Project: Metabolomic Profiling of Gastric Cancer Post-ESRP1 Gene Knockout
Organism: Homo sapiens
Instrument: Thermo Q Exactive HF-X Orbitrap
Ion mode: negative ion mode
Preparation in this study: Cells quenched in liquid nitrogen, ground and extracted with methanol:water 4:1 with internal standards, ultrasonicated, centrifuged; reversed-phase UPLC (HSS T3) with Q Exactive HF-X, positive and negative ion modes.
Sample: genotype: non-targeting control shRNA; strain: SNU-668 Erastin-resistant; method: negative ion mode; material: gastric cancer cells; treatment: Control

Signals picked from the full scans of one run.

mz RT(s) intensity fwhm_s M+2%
119.9459 343 2.3e6 26 -
169.9336 343 5.5e5 20 -
159.9811 343 3.9e5 5 -
136.8906 343 1.0e6 9 -
104.9588 343 7.7e5 81 -
139.9412 343 4.1e5 19 -
166.9397 343 9.5e5 43 -
136.8620 343 5.7e5 36 -
113.9228 343 4.6e5 36 -
182.9464 343 2.8e5 11 -
375.2245 344 7.5e5 10 -
144.9116 344 5.6e5 48 -
168.9369 344 3.5e5 30 -
751.3882 344 3.4e5 2 -
290.9497 344 8.6e5 38 -
356.8523 344 4.1e5 10 -
150.9530 344 3.1e5 6 -
374.2209 345 3.2e6 10 -
175.9679 345 2.8e6 62 18
487.3046 345 2.1e6 8 33
376.2177 345 1.1e6 10 -
406.1977 345 7.8e5 2 -
401.2397 345 6.7e5 9 -
514.3233 345 6.4e5 7 -
140.8868 345 2.9e5 33 -
162.8314 345 2.9e5 3 -
315.1745 345 2.6e6 2 -
291.9463 345 8.6e5 30 -
234.9347 345 7.3e5 55 -
378.9068 345 6.9e5 29 -
699.8046 345 6.5e5 3 -
139.0060 345 5.5e5 17 -
236.9318 345 5.2e5 31 -
377.9109 345 4.8e5 18 -
244.9636 345 3.7e5 4 -
387.9397 345 3.5e5 2 -
289.9488 345 3.0e6 45 -
266.9244 345 9.4e5 22 -
386.9386 345 6.8e5 4 -
75.0076 345 4.2e5 31 -
89.0073 345 3.3e5 23 -
880.8765 346 2.0e6 2 -
257.8960 346 7.0e5 35 -
90.9870 346 8.3e5 14 -
891.8627 346 3.3e5 3 -
639.7258 346 3.4e5 2 -
91.0059 346 3.4e5 4 -
610.2528 347 2.4e6 2 -
162.8775 347 9.1e5 10 -
590.2620 347 5.0e5 2 -
148.9832 347 3.0e5 35 -
145.0860 347 9.7e5 2 -
621.2426 347 7.6e5 3 -
90.9991 347 3.9e5 2 -
138.9509 347 3.9e5 43 -
160.8330 348 5.6e5 9 -
162.8298 348 5.0e5 5 -
393.8998 348 3.8e5 34 -
160.8779 348 1.0e6 26 -
180.8988 348 7.1e5 24 -
111.0189 348 1.8e6 66 -
214.1442 348 5.0e5 2 -
816.8286 348 3.8e5 3 -
164.7952 348 2.8e5 9 -
82.9708 349 2.9e6 7 -
216.9366 349 2.2e6 113 -
190.9277 349 5.3e5 12 -
143.9149 349 5.0e5 22 -
141.9178 349 2.3e6 57 -
627.2982 350 9.5e5 2 -
343.2228 350 8.7e5 2 -
397.1132 350 5.4e5 2 -
408.2055 350 4.5e5 4 -
329.1900 350 3.2e6 2 -
166.8322 350 2.8e6 27 -
148.9160 350 2.8e5 8 -
274.8954 350 2.8e5 9 -
112.9220 351 3.6e6 77 -
129.8919 351 1.8e6 55 -
255.0694 351 1.7e6 2 -
526.1641 351 1.7e6 3 -
273.8857 351 1.3e6 8 -
194.9557 351 6.6e5 19 -
302.8279 351 5.2e5 10 -
312.8567 351 4.6e5 9 -
300.8308 351 3.9e5 8 -
234.8404 351 3.3e6 9 -
232.8433 351 2.3e6 9 -
224.8115 351 1.3e6 10 -
283.9144 351 8.8e5 52 -
238.8347 351 8.7e5 8 23
263.1053 351 8.4e5 2 -
233.8441 351 6.8e5 9 -
133.8860 351 6.0e5 8 -
209.8953 351 4.2e5 4 -
286.8814 351 4.1e5 7 -
292.7993 351 4.0e5 9 -
390.1952 351 3.7e5 6 -
150.9531 351 2.8e5 7 -
139.9207 352 3.7e6 66 -
